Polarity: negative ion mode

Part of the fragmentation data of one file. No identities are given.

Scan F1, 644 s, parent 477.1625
ProductMz = 96.9602 169.0477 216.9890 217.2718 237.1579 333.9664 379.1953 397.2033 408.0869 448.0072 448.0522 477.1620
rel. int. = 16 5 5 6 6 5 100 9 6 6 5 27

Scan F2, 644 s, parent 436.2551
ProductMz = 78.9591 102.1396 152.9960 153.9994 357.6859 379.8374 436.2543
rel. int. = 17 4 100 18 4 4 31

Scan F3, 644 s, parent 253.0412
ProductMz = 58.0201 61.0205 76.8976 79.9574 96.9601 110.8457 118.1592 127.1140 143.9827 171.1395 224.0619 232.9850 253.0391
rel. int. = 6 5 6 16 45 6 5 6 5 8 100 9 25

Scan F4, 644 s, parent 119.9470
ProductMz = 61.9883 119.9470
rel. int. = 100 28

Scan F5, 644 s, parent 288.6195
ProductMz = 59.0139 79.9574 96.9602 103.1273 105.0365 180.9900 182.0572 183.0494 206.9896 207.0113 215.0024 241.9553 248.0803 268.9841
rel. int. = 7 7 100 4 4 5 6 8 4 5 6 4 48 7

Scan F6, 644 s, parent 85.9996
ProductMz = 59.0139 85.9997
rel. int. = 1 100

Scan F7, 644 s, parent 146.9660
ProductMz = 61.9883 146.9661
rel. int. = 100 11

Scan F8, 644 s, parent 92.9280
ProductMz = 53.5914 55.5728 65.0146 81.6670 92.9281
rel. int. = 3 3 6 4 100

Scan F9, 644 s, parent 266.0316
ProductMz = 59.0140 61.9884 78.9592 79.9575 86.0081 96.9602 141.0174 181.0541 224.0612 225.0715 266.0318
rel. int. = 7 10 61 9 4 36 5 100 9 72 6

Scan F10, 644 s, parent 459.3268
ProductMz = 51.0368 53.9897 78.9592 152.9959 197.8124 226.0674 227.9106 459.3269
rel. int. = 4 2 7 30 2 2 2 100

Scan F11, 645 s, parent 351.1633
ProductMz = 96.9603 351.1639
rel. int. = 2 100

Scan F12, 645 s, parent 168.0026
ProductMz = 61.9884 83.0252 168.0034
rel. int. = 87 100 5

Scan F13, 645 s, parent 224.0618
ProductMz = 96.9601 224.0619
rel. int. = 21 100

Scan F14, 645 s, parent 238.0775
ProductMz = 96.9601 238.0775
rel. int. = 27 100

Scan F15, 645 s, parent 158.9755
ProductMz = 100.9336 115.9208 158.9756
rel. int. = 100 5 7

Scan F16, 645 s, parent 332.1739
ProductMz = 57.9805 64.0585 75.0090 78.8749 152.9957 164.9932 176.8254 195.8389 220.2109 241.1332 268.0966 320.7433 332.1741
rel. int. = 1 1 1 1 1 1 1 1 1 1 6 1 100

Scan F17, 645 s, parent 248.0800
ProductMz = 176.9941 184.0019 191.0098 248.0802
rel. int. = 1 9 1 100

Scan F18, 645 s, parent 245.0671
ProductMz = 71.9076 71.9381 87.9167 96.9602 245.0672
rel. int. = 17 20 17 34 100

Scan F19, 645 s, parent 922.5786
ProductMz = 59.0139 141.0171 192.1210 406.7471 516.8853 704.8773 799.6534
rel. int. = 62 100 3 3 3 3 3

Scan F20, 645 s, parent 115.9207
ProductMz = 99.9258 115.9206
rel. int. = 3 100

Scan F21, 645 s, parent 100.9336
ProductMz = 99.9259 100.9336
rel. int. = 1 100

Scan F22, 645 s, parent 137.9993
ProductMz = 96.9601 137.9994
rel. int. = 100 44

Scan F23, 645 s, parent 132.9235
ProductMz = 100.9337 115.9207 132.9235
rel. int. = 24 100 51

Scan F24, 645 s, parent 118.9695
ProductMz = 59.0139 61.9885 99.9260 100.9260 101.9244 101.9303
rel. int. = 31 17 6 100 22 7

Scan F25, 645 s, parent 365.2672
ProductMz = 59.0139 118.9697 141.0172 201.0257 202.0275 282.9483 283.0288 283.2646 365.2670
rel. int. = 21 51 7 100 2 5 6 21 5

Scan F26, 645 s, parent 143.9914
ProductMz = 61.9884 143.9915
rel. int. = 100 2

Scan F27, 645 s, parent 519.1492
ProductMz = 101.9803 121.1456 137.9925 192.0378 236.8283 243.8819 245.9782 299.8955 370.8986 390.9934 391.9976 519.1494
rel. int. = 2 2 2 2 2 2 2 1 2 3 2 100

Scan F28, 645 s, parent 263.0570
ProductMz = 96.9601 181.0540
rel. int. = 7 100

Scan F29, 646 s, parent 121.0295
ProductMz = 77.0397 121.0295
rel. int. = 1 100

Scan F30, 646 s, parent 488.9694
ProductMz = 75.9929 118.9696 141.0172 161.0108 183.0064 242.9612 243.0135 301.1460 325.0163 381.3192 452.0017 458.0306 459.6952 464.7907
rel. int. = 7 44 17 100 8 16 65 6 36 6 6 6 7 8

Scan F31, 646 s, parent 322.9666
ProductMz = 59.0139 76.9577 78.9593 79.9576 100.9339 103.8600 116.9726 141.0172 158.9607 183.0810 217.1188 240.9637 241.0735 246.3091
rel. int. = 9 13 3 2 4 2 100 14 23 2 5 8 3 2

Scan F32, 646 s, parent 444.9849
ProductMz = 59.0139 116.9725 141.0170 198.9756 280.9810
rel. int. = 4 100 18 9 7

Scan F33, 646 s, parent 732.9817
ProductMz = 59.0140 116.9725 141.0170 158.9607 183.0049 240.9638 265.0084 306.9956 322.9668 347.0113 404.9643 471.0007 486.9687 659.5119
rel. int. = 10 64 66 20 22 43 15 27 100 23 26 10 21 33

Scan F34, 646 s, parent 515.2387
ProductMz = 78.9593 83.0232 126.1502 152.9959 361.3508 433.2367
rel. int. = 16 6 7 100 6 95

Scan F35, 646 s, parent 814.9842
ProductMz = 59.0138 116.9725 141.0170 176.9881 197.8062 217.0029 279.2334 322.9674 334.9772 374.9924 492.9665 650.9545
rel. int. = 4 2 8 16 2 12 2 3 100 5 46 68

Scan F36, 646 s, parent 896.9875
ProductMz = 59.0139 116.9725 141.0170 158.9610 183.0047 240.9635 265.0082 306.9958 322.9669 347.0102 404.9683 471.0032 486.9722 568.9724
rel. int. = 11 52 61 11 19 47 15 18 100 26 27 11 47 15

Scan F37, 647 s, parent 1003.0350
ProductMz = 59.0138 101.0023 141.0170 183.0050 223.0200 265.0081 305.0227 347.0110 429.0133 511.0173 534.3182 563.9683 593.0202 675.0200
rel. int. = 9 5 66 34 6 71 8 100 28 41 4 4 19 5

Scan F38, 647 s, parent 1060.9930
ProductMz = 116.9725 141.0170 223.0200 240.9629 305.0232 306.9961 322.9669 347.0103 388.9993 471.0015 486.9681 553.0034 568.9726 650.9719
rel. int. = 19 100 19 22 33 39 52 40 28 42 45 29 23 16

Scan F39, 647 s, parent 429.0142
ProductMz = 59.0139 101.0021 141.0171 183.0052 223.0201 265.0083 347.0117
rel. int. = 18 17 100 54 6 41 8

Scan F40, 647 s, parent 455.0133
ProductMz = 59.0139 59.9506 78.9591 118.8918 122.8521 127.0014 141.0170 152.9959 209.0047 223.0206 267.9610
rel. int. = 23 8 17 9 11 100 89 91 15 12 10

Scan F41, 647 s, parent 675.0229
ProductMz = 59.0139 101.0021 141.0170 183.0051 223.0199 265.0081 305.0232 347.0112 429.0144 511.0179
rel. int. = 10 12 100 53 8 48 2 61 9 3

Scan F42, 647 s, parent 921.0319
ProductMz = 59.0139 101.0023 141.0170 183.0050 223.0200 265.0081 305.0237 347.0110 387.0255 429.0139 511.0168 593.0200
rel. int. = 7 4 83 42 11 63 6 100 2 37 58 16

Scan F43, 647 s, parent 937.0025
ProductMz = 116.9725 141.0170 183.0051 223.0199 265.0086 280.9671 280.9787 347.0109 362.9732 429.0133 444.9807 511.0154 526.9794 608.9811
rel. int. = 69 100 25 16 48 18 24 80 45 26 35 26 24 17

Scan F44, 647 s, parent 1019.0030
ProductMz = 116.9725 141.0170 183.0051 198.9756 223.0203 265.0080 280.9790 347.0111 362.9801 429.0149 444.9803 511.0155 526.9814 608.9826
rel. int. = 54 100 28 21 17 60 23 84 38 26 42 35 24 24

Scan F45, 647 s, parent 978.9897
ProductMz = 59.0139 116.9727 141.0169 183.0052 240.9633 265.0078 306.9957 322.9673 347.0122 389.0000 471.0033 486.9715 553.0050 568.9728
rel. int. = 19 25 100 30 18 28 55 48 38 22 38 37 27 18

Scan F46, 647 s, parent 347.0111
ProductMz = 59.0139 78.9591 101.0021 141.0170 183.0052 265.0083 265.1591
rel. int. = 30 4 34 100 47 10 5

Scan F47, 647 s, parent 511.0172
ProductMz = 59.0139 101.0021 141.0170 183.0051 223.0201 265.0083 347.0112
rel. int. = 18 18 100 49 6 35 18

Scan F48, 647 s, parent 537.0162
ProductMz = 118.8867 127.0016 141.0172 152.9960 192.9591 209.0051 217.0034
rel. int. = 22 100 85 73 38 23 29

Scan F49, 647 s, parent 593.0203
ProductMz = 59.0139 101.0021 141.0171 183.0052 223.0202 265.0084 305.0227 347.0115 429.0147
rel. int. = 12 11 100 49 9 52 2 60 6

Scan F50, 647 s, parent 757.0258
ProductMz = 59.0139 101.0021 141.0170 183.0051 223.0202 265.0082 305.0224 347.0113 429.0146 511.0172
rel. int. = 9 8 100 54 13 73 4 100 26 17

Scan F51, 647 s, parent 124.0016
ProductMz = 72.8872 82.0300 96.9602
rel. int. = 55 61 100

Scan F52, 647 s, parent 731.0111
ProductMz = 59.0139 60.9561 112.0454 141.0170 158.1378 186.0820 223.0197 238.9701 305.0227 321.0000 345.1388 387.0267 566.9031 611.7802
rel. int. = 10 3 3 100 4 3 18 3 33 4 3 18 3 3

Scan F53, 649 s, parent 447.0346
ProductMz = 59.0139 66.9075 118.9694 141.0173 201.0256 280.0804 283.0286 289.0724 326.1036 334.9767 441.9026
rel. int. = 12 3 16 6 100 3 23 3 3 3 3

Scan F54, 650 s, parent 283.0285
ProductMz = 59.0139 157.0358 201.0257
rel. int. = 24 4 100

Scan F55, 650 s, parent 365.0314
ProductMz = 59.0139 141.0171 201.0256 202.9878 206.9805 217.0026 220.9960 283.0288
rel. int. = 14 4 100 4 4 2 5 7

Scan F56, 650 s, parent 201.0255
ProductMz = 59.0138 157.0357 159.0149 201.0255
rel. int. = 100 12 3 61

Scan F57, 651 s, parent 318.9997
ProductMz = 59.0139 75.0090 117.0210 134.9778 154.9413 161.0109 176.9884 194.9821 217.0034 236.9720 236.9922 319.0001
rel. int. = 14 2 8 3 2 100 34 7 9 6 12 44

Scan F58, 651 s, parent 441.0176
ProductMz = 59.0139 174.9924 194.9559 201.0257 217.0033 276.9316 359.0150
rel. int. = 9 5 5 22 100 2 44

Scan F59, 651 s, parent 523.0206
ProductMz = 59.0139 141.0170 174.9928 194.9559 201.0257 202.9876 217.0031 359.0150
rel. int. = 17 7 5 4 17 3 100 58

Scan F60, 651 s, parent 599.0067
ProductMz = 59.0139 152.9960 174.9928 194.9557 201.0255 217.0031 283.2643 352.9148 352.9435 359.0156 374.9925 517.0044
rel. int. = 9 2 4 6 3 100 5 4 5 8 62 7
